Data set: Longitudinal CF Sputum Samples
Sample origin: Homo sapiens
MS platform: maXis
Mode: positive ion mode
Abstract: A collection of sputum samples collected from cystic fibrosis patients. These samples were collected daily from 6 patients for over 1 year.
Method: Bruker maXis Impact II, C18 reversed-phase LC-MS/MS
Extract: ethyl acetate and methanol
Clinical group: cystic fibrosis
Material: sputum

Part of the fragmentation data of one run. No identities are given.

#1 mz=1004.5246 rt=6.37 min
- 136.075 = 19
- 283.129 = 86
- 284.130 = 19
- 343.196 = 28
- 396.164 = 23
- 414.170 = 100
- 502.297 = 36
- 513.237 = 37
- 701.298 = 20
- 834.105 = 22
- 866.791 = 20
- 867.140 = 32
- 910.481 = 21
- 1004.524 = 23

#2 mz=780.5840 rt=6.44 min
- 136.073 = 12
- 184.072 = 100
- 199.176 = 12
- 203.180 = 16
- 339.294 = 12
- 361.273 = 37
- 362.270 = 19
- 387.287 = 44
- 389.300 = 48
- 390.308 = 36
- 437.193 = 14
- 639.563 = 26
- 641.579 = 15
- 724.820 = 12

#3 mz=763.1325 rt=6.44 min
- 184.071 = 74
- 187.145 = 28
- 204.084 = 43
- 215.140 = 36
- 256.079 = 18
- 274.092 = 85
- 292.096 = 25
- 343.198 = 51
- 366.140 = 77
- 520.505 = 35
- 521.504 = 27
- 577.516 = 100
- 578.527 = 28
- 579.535 = 18

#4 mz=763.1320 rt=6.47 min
- 184.072 = 71
- 187.137 = 25
- 204.087 = 62
- 264.268 = 22
- 274.094 = 33
- 275.091 = 21
- 292.103 = 63
- 366.141 = 67
- 520.513 = 33
- 521.511 = 22
- 577.516 = 100
- 578.521 = 33
- 579.525 = 15
- 657.231 = 26

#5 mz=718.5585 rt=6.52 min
- 104.054 = 9
- 184.072 = 100
- 185.091 = 12
- 215.139 = 27
- 280.303 = 8
- 302.306 = 9
- 339.285 = 45
- 409.229 = 9
- 437.188 = 12
- 470.316 = 8
- 575.534 = 9
- 577.516 = 42
- 578.528 = 16
- 716.907 = 9

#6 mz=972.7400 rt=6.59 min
- 264.268 = 69
- 282.281 = 16
- 465.301 = 12
- 610.588 = 21
- 612.607 = 23
- 614.631 = 17
- 628.601 = 100
- 629.610 = 64
- 630.614 = 84
- 631.626 = 30
- 632.628 = 19
- 633.631 = 15
- 954.706 = 14
- 956.737 = 11

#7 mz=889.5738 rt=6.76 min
- 155.013 = 6
- 203.174 = 9
- 283.013 = 7
- 341.301 = 31
- 342.308 = 13
- 425.262 = 6
- 454.286 = 8
- 548.525 = 6
- 627.530 = 98
- 628.537 = 48
- 629.551 = 100
- 630.550 = 24
- 631.555 = 26
- 667.865 = 6

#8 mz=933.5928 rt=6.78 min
- 104.104 = 12
- 313.274 = 19
- 338.279 = 18
- 339.287 = 100
- 340.295 = 28
- 454.291 = 44
- 455.281 = 15
- 480.308 = 52
- 481.313 = 16
- 482.317 = 13
- 496.342 = 37
- 518.320 = 82
- 519.333 = 18
- 537.240 = 17

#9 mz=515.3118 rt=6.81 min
- 104.107 = 33
- 313.280 = 4
- 459.246 = 100
- 460.244 = 10
- 478.324 = 8
- 485.771 = 6
- 486.275 = 6
- 515.310 = 19

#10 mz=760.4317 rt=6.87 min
- 138.054 = 15
- 184.072 = 100
- 186.074 = 20
- 204.086 = 42
- 274.092 = 50
- 292.102 = 34
- 339.288 = 15
- 366.136 = 34
- 520.509 = 44
- 521.505 = 27
- 577.516 = 75
- 615.573 = 22
- 619.591 = 22
- 657.235 = 15

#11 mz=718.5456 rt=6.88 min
- 184.040 = 4
- 184.073 = 100
- 185.072 = 6
- 339.285 = 13
- 340.294 = 3
- 378.277 = 3
- 397.203 = 3
- 577.515 = 22
- 578.520 = 11
- 579.521 = 5

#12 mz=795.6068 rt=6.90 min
- 184.073 = 100
- 185.077 = 5
- 186.076 = 3
- 339.287 = 6
- 605.548 = 3
- 606.552 = 24
- 607.558 = 14
- 608.560 = 5
- 655.571 = 5
- 656.563 = 4
- 694.028 = 4
- 795.611 = 4

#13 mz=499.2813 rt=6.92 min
- 104.106 = 6
- 145.998 = 6
- 184.075 = 12
- 195.008 = 7
- 339.289 = 27
- 361.266 = 10
- 441.238 = 19
- 457.196 = 8
- 459.246 = 100
- 475.212 = 53
- 479.330 = 6
- 482.365 = 15
- 496.342 = 5
- 497.337 = 6

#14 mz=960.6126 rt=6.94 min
- 104.108 = 5
- 339.288 = 24
- 340.296 = 5
- 462.299 = 12
- 463.300 = 3
- 480.308 = 65
- 481.309 = 21
- 482.359 = 100
- 483.362 = 28
- 504.343 = 5
- 522.354 = 49
- 523.354 = 19

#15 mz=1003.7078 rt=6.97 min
- 104.106 = 6
- 184.072 = 5
- 480.345 = 23
- 481.347 = 6
- 482.361 = 43
- 483.364 = 13
- 522.353 = 100
- 523.355 = 24
- 524.360 = 4
- 544.341 = 7
- 1001.688 = 12
- 1003.710 = 16

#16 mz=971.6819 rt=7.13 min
- 104.106 = 18
- 264.269 = 45
- 265.272 = 19
- 282.279 = 16
- 464.311 = 16
- 506.358 = 56
- 507.362 = 19
- 508.375 = 100
- 509.376 = 29
- 570.356 = 17
- 628.602 = 54
- 630.612 = 33
- 952.700 = 16
- 954.734 = 14

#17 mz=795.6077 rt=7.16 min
- 184.073 = 100
- 185.079 = 6
- 605.545 = 5
- 606.549 = 17
- 607.559 = 15
- 608.563 = 6
- 655.566 = 5
- 795.608 = 4

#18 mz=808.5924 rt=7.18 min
- 184.074 = 100
- 185.075 = 7
- 207.999 = 10
- 337.275 = 6
- 341.305 = 5
- 361.269 = 6
- 363.286 = 4
- 387.293 = 3
- 605.541 = 6
- 627.535 = 10
- 665.577 = 4

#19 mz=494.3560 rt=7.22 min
- 84.083 = 14
- 104.106 = 47
- 124.999 = 15
- 181.028 = 12
- 184.072 = 100
- 240.098 = 19
- 255.230 = 11
- 260.161 = 7
- 322.309 = 9
- 353.304 = 13
- 353.362 = 11
- 395.232 = 9
- 420.264 = 8
- 494.354 = 33

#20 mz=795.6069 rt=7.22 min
- 184.073 = 100
- 185.079 = 6
- 419.187 = 4
- 606.553 = 22
- 607.558 = 11
- 655.566 = 3
- 795.609 = 4

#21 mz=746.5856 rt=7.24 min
- 184.073 = 100
- 185.077 = 6
- 265.252 = 4
- 603.534 = 9
- 604.537 = 6
- 605.549 = 39
- 606.553 = 15

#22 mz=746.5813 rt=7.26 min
- 184.073 = 100
- 185.075 = 8
- 603.538 = 10
- 604.537 = 5
- 605.548 = 50
- 606.555 = 20
- 607.558 = 5

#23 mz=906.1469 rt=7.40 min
- 184.072 = 25
- 283.022 = 11
- 506.821 = 11
- 543.256 = 12
- 627.535 = 100
- 628.533 = 53
- 629.543 = 65
- 630.547 = 12
- 631.549 = 16
- 844.133 = 10
- 844.534 = 14
- 888.397 = 12
- 904.222 = 11
- 906.142 = 38

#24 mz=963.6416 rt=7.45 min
- 104.105 = 4
- 217.060 = 4
- 341.310 = 20
- 342.311 = 23
- 343.313 = 5
- 464.310 = 19
- 465.309 = 7
- 482.322 = 100
- 483.328 = 24
- 524.370 = 9
- 525.364 = 4
- 546.340 = 5
- 590.681 = 5
- 890.004 = 5

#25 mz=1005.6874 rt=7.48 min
- 184.072 = 8
- 204.088 = 5
- 247.110 = 4
- 366.134 = 7
- 434.173 = 4
- 488.305 = 4
- 506.363 = 5
- 524.372 = 100
- 525.372 = 39
- 526.367 = 5
- 546.343 = 14
- 547.357 = 5
- 627.529 = 6
- 876.025 = 6

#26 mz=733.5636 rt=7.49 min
- 184.073 = 100
- 185.076 = 13
- 186.077 = 4
- 338.274 = 5
- 339.286 = 24
- 340.290 = 10
- 392.288 = 4
- 393.297 = 4
- 589.560 = 8
- 590.556 = 5
- 591.531 = 5
- 591.567 = 5
- 592.574 = 5
- 733.565 = 5

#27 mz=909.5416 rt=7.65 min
- 184.072 = 100
- 283.018 = 82
- 284.014 = 9
- 341.304 = 9
- 390.131 = 9
- 466.329 = 15
- 627.528 = 16
- 628.526 = 22
- 629.551 = 32
- 630.553 = 9
- 649.507 = 13
- 716.462 = 11
- 906.731 = 15
- 909.539 = 37

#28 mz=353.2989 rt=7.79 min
- 86.096 = 5
- 95.078 = 6
- 101.059 = 5
- 109.100 = 9
- 124.998 = 15
- 179.175 = 5
- 181.080 = 6
- 184.073 = 100
- 185.081 = 6
- 193.115 = 5
- 250.121 = 5
- 262.252 = 9
- 264.268 = 39
- 265.139 = 7

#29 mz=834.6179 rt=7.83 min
- 184.072 = 100
- 185.075 = 15
- 203.176 = 4
- 361.269 = 11
- 364.291 = 3
- 389.308 = 3
- 577.514 = 8
- 831.705 = 6

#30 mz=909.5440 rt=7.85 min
- 137.052 = 9
- 184.074 = 99
- 185.072 = 28
- 283.018 = 100
- 301.160 = 9
- 302.031 = 10
- 627.529 = 15
- 628.522 = 18
- 629.546 = 39
- 630.541 = 17
- 631.551 = 10
- 649.507 = 25
- 653.543 = 10
- 906.727 = 9

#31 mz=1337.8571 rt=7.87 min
- 168.065 = 12
- 184.073 = 8
- 204.085 = 4
- 277.159 = 3
- 366.138 = 100
- 367.143 = 24
- 368.153 = 5
- 407.395 = 3
- 630.615 = 11
- 690.247 = 4
- 772.627 = 3
- 792.679 = 4

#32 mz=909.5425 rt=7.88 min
- 184.073 = 100
- 267.280 = 7
- 283.017 = 97
- 605.555 = 7
- 628.531 = 9
- 629.549 = 33
- 630.552 = 9
- 649.508 = 14
- 650.513 = 9
- 844.170 = 7
- 859.768 = 9
- 906.725 = 17
- 907.752 = 9
- 909.545 = 21

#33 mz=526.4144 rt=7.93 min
- 89.060 = 4
- 99.081 = 3
- 102.091 = 11
- 104.109 = 5
- 123.116 = 12
- 184.072 = 8
- 255.231 = 43
- 256.240 = 4
- 312.289 = 100
- 313.295 = 21
- 338.297 = 7
- 339.310 = 5
- 341.303 = 5
- 526.407 = 7

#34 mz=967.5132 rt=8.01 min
- 120.078 = 18
- 237.123 = 38
- 561.797 = 12
- 605.228 = 14
- 628.603 = 100
- 629.604 = 26
- 630.621 = 22
- 646.617 = 15
- 742.391 = 13
- 952.699 = 52
- 953.690 = 24
- 955.534 = 15
- 956.043 = 15
- 967.519 = 13

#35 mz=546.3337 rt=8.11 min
- 263.048 = 13
- 319.109 = 35
- 321.124 = 4
- 375.170 = 100
- 376.174 = 28
- 431.237 = 18
- 432.236 = 8
- 487.297 = 5

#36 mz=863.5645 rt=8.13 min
- 146.984 = 6
- 184.072 = 57
- 263.243 = 6
- 264.272 = 21
- 283.026 = 7
- 337.263 = 6
- 520.503 = 24
- 521.504 = 11
- 601.523 = 22
- 603.531 = 100
- 604.536 = 46
- 605.551 = 63
- 606.552 = 18
- 844.612 = 8

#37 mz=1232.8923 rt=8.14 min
- 184.073 = 33
- 185.076 = 5
- 204.082 = 7
- 366.139 = 10
- 605.549 = 11
- 705.578 = 5
- 742.562 = 10
- 743.579 = 13
- 744.589 = 20
- 745.601 = 8
- 746.605 = 100
- 747.607 = 52
- 748.619 = 17
- 749.610 = 7

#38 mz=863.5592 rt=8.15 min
- 184.072 = 43
- 185.073 = 9
- 264.264 = 14
- 502.502 = 10
- 520.511 = 16
- 521.501 = 10
- 522.532 = 7
- 601.527 = 10
- 602.522 = 6
- 603.534 = 100
- 604.529 = 39
- 605.546 = 73
- 606.549 = 17
- 844.604 = 16

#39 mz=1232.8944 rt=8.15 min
- 184.071 = 19
- 366.138 = 10
- 509.501 = 5
- 603.528 = 4
- 706.540 = 5
- 732.544 = 5
- 742.569 = 17
- 744.585 = 15
- 745.586 = 5
- 746.606 = 100
- 747.609 = 49
- 748.605 = 24
- 749.619 = 5
- 822.624 = 4

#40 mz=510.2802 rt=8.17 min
- 107.087 = 12
- 123.045 = 20
- 181.023 = 12
- 184.070 = 18
- 251.111 = 11
- 321.125 = 14
- 325.167 = 12
- 369.324 = 13
- 397.152 = 12
- 401.730 = 12
- 453.209 = 28
- 454.229 = 20
- 508.445 = 11
- 510.282 = 100

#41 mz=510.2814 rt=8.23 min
- 118.083 = 3
- 124.999 = 6
- 163.075 = 4
- 175.040 = 4
- 184.073 = 4
- 241.076 = 5
- 307.127 = 4
- 319.057 = 4
- 327.177 = 4
- 369.335 = 4
- 397.148 = 9
- 453.212 = 39
- 454.217 = 6
- 510.281 = 100

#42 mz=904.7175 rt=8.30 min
- 184.073 = 100
- 283.016 = 8
- 342.306 = 3
- 627.534 = 28
- 628.539 = 9
- 629.545 = 14
- 644.545 = 3
- 753.398 = 3
- 902.696 = 5
- 904.707 = 13

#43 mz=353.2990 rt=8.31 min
- 98.094 = 8
- 103.079 = 6
- 123.117 = 7
- 125.002 = 17
- 137.095 = 6
- 184.074 = 100
- 185.071 = 9
- 254.114 = 8
- 262.252 = 8
- 263.128 = 6
- 264.263 = 21
- 293.131 = 7
- 293.180 = 6
- 351.272 = 6

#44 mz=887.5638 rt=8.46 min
- 184.072 = 32
- 185.078 = 8
- 203.180 = 12
- 264.272 = 10
- 269.220 = 6
- 283.016 = 12
- 341.304 = 33
- 342.305 = 7
- 548.534 = 14
- 549.542 = 6
- 627.532 = 100
- 628.535 = 45
- 629.553 = 62
- 630.555 = 14

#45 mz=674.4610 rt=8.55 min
- 139.071 = 5
- 149.058 = 5
- 184.073 = 100
- 219.173 = 5
- 267.121 = 40
- 313.274 = 8
- 323.185 = 29
- 324.188 = 8
- 415.178 = 11
- 416.173 = 6
- 433.185 = 18
- 471.240 = 22
- 489.242 = 9
- 527.293 = 11

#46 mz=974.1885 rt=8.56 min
- 628.608 = 36
- 629.605 = 37
- 630.620 = 100
- 631.620 = 59
- 632.637 = 13
- 633.625 = 15
- 648.631 = 28
- 649.664 = 10
- 742.571 = 20
- 810.684 = 10
- 952.711 = 11
- 953.710 = 19
- 954.724 = 56
- 956.739 = 15

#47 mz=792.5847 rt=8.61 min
- 146.982 = 5
- 184.073 = 100
- 185.076 = 7
- 604.535 = 3
- 605.548 = 29
- 606.552 = 14
- 733.511 = 12
- 734.516 = 4
- 735.530 = 5
- 792.586 = 11

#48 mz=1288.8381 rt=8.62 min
- 184.073 = 20
- 564.428 = 4
- 758.568 = 100
- 759.574 = 46
- 760.575 = 10
- 770.602 = 4
- 772.615 = 3

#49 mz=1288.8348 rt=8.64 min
- 184.073 = 27
- 564.439 = 6
- 720.610 = 4
- 744.584 = 3
- 758.566 = 100
- 759.574 = 31
- 760.590 = 9
- 761.572 = 6
- 767.572 = 5
- 770.601 = 10
- 771.610 = 4
- 772.617 = 5
- 780.540 = 4
- 784.573 = 6

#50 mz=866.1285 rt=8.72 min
- 184.046 = 11
- 184.075 = 38
- 520.517 = 13
- 521.514 = 28
- 540.527 = 22
- 603.531 = 100
- 604.541 = 36
- 605.549 = 65
- 606.551 = 28
- 611.996 = 13
- 844.614 = 9
- 862.636 = 14
- 863.673 = 13
- 866.141 = 31

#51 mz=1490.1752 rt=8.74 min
- 184.077 = 20
- 339.291 = 12
- 702.560 = 13
- 744.586 = 35
- 746.598 = 26
- 758.566 = 100
- 759.575 = 37
- 760.578 = 17
- 770.626 = 17
- 784.579 = 16
- 785.599 = 13
- 788.612 = 15
- 1488.169 = 14
- 1490.183 = 24

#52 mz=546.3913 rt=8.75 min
- 121.103 = 6
- 149.146 = 6
- 198.048 = 6
- 252.276 = 6
- 331.333 = 6
- 374.377 = 100
- 375.381 = 17
- 392.386 = 21
- 393.396 = 6
- 472.358 = 7
- 527.445 = 6
- 528.389 = 8
- 529.394 = 6
- 546.391 = 22

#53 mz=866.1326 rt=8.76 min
- 184.074 = 48
- 407.198 = 9
- 502.118 = 12
- 504.277 = 9
- 521.504 = 13
- 603.537 = 100
- 604.538 = 48
- 605.545 = 62
- 606.555 = 61
- 845.609 = 12
- 862.659 = 22
- 863.617 = 21
- 864.571 = 10
- 866.135 = 30

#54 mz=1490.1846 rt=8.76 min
- 184.072 = 48
- 605.534 = 15
- 605.568 = 16
- 702.549 = 14
- 744.583 = 20
- 746.599 = 25
- 758.564 = 100
- 759.568 = 62
- 760.584 = 25
- 766.578 = 14
- 770.607 = 24
- 784.605 = 15
- 785.582 = 28
- 1490.179 = 29

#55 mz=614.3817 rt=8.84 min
- 126.055 = 11
- 138.056 = 61
- 139.056 = 10
- 168.066 = 50
- 186.076 = 22
- 204.086 = 52
- 252.266 = 10
- 264.267 = 100
- 265.268 = 15
- 366.140 = 28
- 502.499 = 11
- 520.509 = 45
- 521.510 = 20
- 553.365 = 11

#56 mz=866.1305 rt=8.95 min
- 184.071 = 100
- 185.075 = 12
- 366.134 = 16
- 520.509 = 12
- 521.509 = 12
- 540.537 = 19
- 603.531 = 92
- 604.532 = 23
- 605.554 = 73
- 606.555 = 24
- 862.576 = 10
- 862.637 = 28
- 863.636 = 11
- 866.135 = 36

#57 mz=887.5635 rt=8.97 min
- 184.073 = 100
- 184.122 = 6
- 185.076 = 13
- 186.077 = 7
- 264.264 = 14
- 283.021 = 9
- 341.301 = 12
- 548.544 = 28
- 627.529 = 55
- 628.537 = 29
- 629.547 = 37
- 630.548 = 9
- 883.735 = 14
- 884.729 = 11

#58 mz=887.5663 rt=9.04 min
- 119.086 = 7
- 175.112 = 7
- 184.073 = 76
- 264.268 = 20
- 283.024 = 12
- 341.302 = 43
- 342.308 = 11
- 361.269 = 7
- 548.548 = 27
- 627.531 = 100
- 628.538 = 33
- 629.543 = 50
- 630.551 = 19
- 884.751 = 10

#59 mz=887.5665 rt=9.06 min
- 184.073 = 100
- 186.078 = 8
- 264.268 = 18
- 283.012 = 8
- 341.304 = 27
- 342.317 = 10
- 548.541 = 14
- 549.544 = 10
- 627.534 = 56
- 628.532 = 29
- 629.550 = 34
- 630.562 = 9
- 770.609 = 11
- 885.566 = 9

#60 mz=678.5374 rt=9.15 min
- 109.103 = 8
- 184.072 = 100
- 185.074 = 8
- 185.119 = 6
- 219.099 = 10
- 264.268 = 10
- 313.271 = 22
- 335.231 = 7
- 417.352 = 7
- 537.518 = 9
- 608.395 = 6
- 675.453 = 6
- 676.529 = 13
- 678.544 = 8

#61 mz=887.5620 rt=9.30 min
- 184.071 = 100
- 185.079 = 18
- 264.266 = 23
- 283.018 = 13
- 341.300 = 8
- 548.540 = 28
- 549.539 = 8
- 627.532 = 49
- 628.542 = 24
- 629.539 = 25
- 630.578 = 9
- 872.637 = 15
- 884.586 = 7
- 884.735 = 15

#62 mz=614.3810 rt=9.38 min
- 138.055 = 100
- 144.067 = 8
- 168.068 = 55
- 186.079 = 18
- 204.091 = 8
- 249.160 = 9
- 264.267 = 78
- 265.270 = 33
- 282.284 = 9
- 426.324 = 8
- 502.490 = 15
- 503.501 = 11
- 520.505 = 52
- 521.511 = 25

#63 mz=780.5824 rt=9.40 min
- 146.982 = 8
- 184.073 = 100
- 185.075 = 4
- 361.273 = 8
- 387.289 = 4
- 389.303 = 14
- 390.309 = 4
- 392.295 = 3
- 599.500 = 5
- 639.570 = 4
- 721.474 = 4
- 723.490 = 6

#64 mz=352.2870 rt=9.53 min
- 86.095 = 16
- 124.999 = 4
- 184.073 = 93
- 185.074 = 8
- 186.074 = 3
- 256.261 = 6
- 264.269 = 100
- 265.272 = 20

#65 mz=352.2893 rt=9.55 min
- 125.000 = 10
- 184.073 = 100
- 185.080 = 6
- 256.261 = 4
- 264.267 = 93
- 265.271 = 17
- 266.273 = 4

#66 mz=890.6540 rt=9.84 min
- 97.032 = 8
- 114.041 = 9
- 157.104 = 8
- 184.072 = 100
- 264.265 = 13
- 342.309 = 8
- 548.542 = 24
- 549.548 = 14
- 627.534 = 9
- 628.532 = 8
- 629.552 = 30
- 702.453 = 9
- 871.502 = 8
- 872.622 = 8

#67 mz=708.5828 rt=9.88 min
- 184.073 = 100
- 185.076 = 27
- 186.077 = 11

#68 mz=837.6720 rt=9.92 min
- 146.981 = 9
- 184.072 = 100
- 185.074 = 14
- 264.268 = 20
- 361.275 = 8
- 474.371 = 6
- 474.467 = 5
- 492.469 = 9
- 493.484 = 9
- 651.534 = 7
- 653.557 = 9
- 776.592 = 10
- 777.591 = 5
- 835.663 = 7

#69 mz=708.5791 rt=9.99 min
- 184.073 = 100
- 185.076 = 31
- 186.077 = 11

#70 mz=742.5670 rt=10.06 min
- 184.073 = 100
- 603.532 = 18
- 604.538 = 5
- 605.549 = 21

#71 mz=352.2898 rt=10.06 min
- 86.095 = 7
- 124.999 = 9
- 184.072 = 100
- 185.076 = 5
- 264.268 = 76
- 265.272 = 17

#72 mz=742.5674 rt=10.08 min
- 184.073 = 100
- 603.535 = 13
- 604.535 = 5
- 605.549 = 17

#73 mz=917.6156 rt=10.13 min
- 184.070 = 50
- 264.270 = 40
- 415.173 = 84
- 416.169 = 39
- 471.236 = 83
- 527.301 = 100
- 528.308 = 30
- 563.227 = 37
- 581.235 = 73
- 619.296 = 31
- 640.433 = 26
- 675.358 = 33
- 725.550 = 25
- 731.413 = 48

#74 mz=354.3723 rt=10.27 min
- 82.064 = 9
- 86.094 = 10
- 88.076 = 7
- 95.084 = 4
- 96.082 = 5
- 98.982 = 10
- 125.001 = 42
- 125.035 = 4
- 184.073 = 100
- 264.267 = 59
- 265.275 = 14
- 284.295 = 48
- 285.300 = 16
- 354.370 = 42

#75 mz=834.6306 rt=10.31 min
- 146.981 = 4
- 184.073 = 100
- 185.076 = 8
- 186.082 = 4
- 203.177 = 3
- 361.273 = 22
- 362.274 = 4
- 363.286 = 3
- 389.304 = 3
- 773.508 = 5
- 774.522 = 3
- 776.599 = 5
- 832.588 = 11

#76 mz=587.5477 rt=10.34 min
- 118.094 = 7
- 123.042 = 6
- 137.056 = 7
- 137.100 = 6
- 138.072 = 6
- 184.072 = 8
- 227.208 = 8
- 271.106 = 6
- 279.108 = 6
- 291.127 = 8
- 313.164 = 9
- 320.260 = 6
- 585.443 = 6
- 587.546 = 100

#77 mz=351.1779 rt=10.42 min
- 86.096 = 7
- 96.077 = 4
- 104.104 = 4
- 107.085 = 3
- 109.067 = 5
- 121.106 = 5
- 124.999 = 32
- 184.073 = 100
- 235.130 = 5
- 263.159 = 5
- 264.267 = 38
- 265.288 = 4
- 266.270 = 5
- 278.146 = 4

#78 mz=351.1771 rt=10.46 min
- 86.100 = 16
- 94.065 = 4
- 104.100 = 5
- 107.086 = 5
- 121.099 = 5
- 123.040 = 5
- 125.000 = 14
- 143.013 = 5
- 184.073 = 100
- 185.077 = 5
- 233.111 = 4
- 256.257 = 5
- 264.268 = 21
- 264.325 = 5

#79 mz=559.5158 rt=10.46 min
- 108.078 = 9
- 109.102 = 15
- 123.078 = 12
- 124.044 = 7
- 132.104 = 7
- 149.132 = 7
- 187.100 = 8
- 193.081 = 10
- 211.142 = 8
- 237.146 = 8
- 295.113 = 7
- 313.161 = 8
- 349.272 = 7
- 559.513 = 100

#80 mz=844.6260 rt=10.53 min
- 184.073 = 100
- 185.079 = 7
- 506.491 = 5
- 643.612 = 6
- 787.566 = 10
- 788.563 = 4
- 789.571 = 13
- 790.590 = 5
- 842.598 = 6
- 842.666 = 4

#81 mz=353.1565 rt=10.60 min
- 81.077 = 8
- 94.061 = 9
- 95.088 = 11
- 96.073 = 7
- 97.067 = 8
- 125.001 = 29
- 135.076 = 7
- 142.123 = 8
- 153.048 = 10
- 176.153 = 9
- 184.073 = 100
- 185.072 = 10
- 264.266 = 49
- 293.170 = 8

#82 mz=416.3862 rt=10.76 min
- 122.095 = 20
- 125.058 = 19
- 129.092 = 8
- 150.093 = 22
- 152.104 = 12
- 153.054 = 21
- 165.118 = 7
- 172.108 = 8
- 183.098 = 6
- 184.069 = 10
- 253.148 = 7
- 276.242 = 8
- 371.213 = 7
- 416.385 = 100

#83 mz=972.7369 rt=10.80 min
- 264.268 = 56
- 600.627 = 10
- 612.598 = 15
- 613.607 = 16
- 628.603 = 11
- 630.619 = 100
- 631.618 = 51
- 632.629 = 36
- 633.628 = 21
- 725.548 = 10
- 726.556 = 14
- 954.733 = 34
- 955.732 = 21
- 956.732 = 11

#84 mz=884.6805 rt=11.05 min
- 184.073 = 16
- 187.036 = 17
- 453.333 = 100
- 454.337 = 22
- 455.338 = 4

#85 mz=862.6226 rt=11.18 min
- 146.978 = 11
- 184.071 = 38
- 264.268 = 77
- 265.266 = 13
- 385.288 = 6
- 502.495 = 23
- 503.501 = 20
- 520.506 = 100
- 521.514 = 31
- 799.521 = 12
- 844.619 = 18
- 845.615 = 10
- 846.606 = 11
- 859.668 = 6

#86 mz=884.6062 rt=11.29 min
- 127.036 = 1
- 184.074 = 29
- 185.078 = 3
- 191.069 = 1
- 246.072 = 1
- 283.022 = 2
- 337.127 = 1
- 474.424 = 1
- 481.400 = 1
- 758.497 = 1
- 880.703 = 2
- 881.712 = 3
- 882.734 = 4
- 884.605 = 100

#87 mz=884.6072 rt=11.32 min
- 135.081 = 1
- 184.073 = 31
- 185.077 = 4
- 263.080 = 1
- 403.203 = 1
- 757.516 = 1
- 827.609 = 1
- 880.706 = 3
- 881.742 = 2
- 882.700 = 1
- 884.607 = 100

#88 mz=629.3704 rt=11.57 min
- 123.046 = 6
- 137.059 = 15
- 165.051 = 8
- 193.084 = 7
- 211.091 = 7
- 224.066 = 8
- 281.150 = 7
- 287.024 = 6
- 296.126 = 7
- 344.132 = 7
- 355.161 = 7
- 367.168 = 7
- 571.489 = 7
- 629.366 = 100

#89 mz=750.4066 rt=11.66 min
- 120.966 = 5
- 184.073 = 68
- 185.076 = 8
- 269.226 = 5
- 307.301 = 4
- 361.273 = 29
- 363.289 = 5
- 392.293 = 6
- 605.551 = 9
- 606.554 = 7
- 709.379 = 100
- 710.384 = 42
- 711.378 = 55
- 712.381 = 17

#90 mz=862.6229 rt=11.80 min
- 184.073 = 35
- 185.077 = 10
- 247.242 = 8
- 264.270 = 57
- 265.270 = 20
- 282.276 = 20
- 490.490 = 10
- 502.497 = 21
- 520.506 = 100
- 521.514 = 33
- 522.512 = 14
- 795.608 = 9
- 844.611 = 15
- 845.617 = 19

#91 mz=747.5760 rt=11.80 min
- 164.008 = 4
- 184.073 = 100
- 185.076 = 9
- 361.271 = 15
- 385.271 = 4
- 387.282 = 4
- 390.274 = 4
- 603.532 = 6
- 604.533 = 5
- 605.550 = 39
- 606.554 = 14
- 707.497 = 3
- 709.378 = 28
- 710.386 = 7
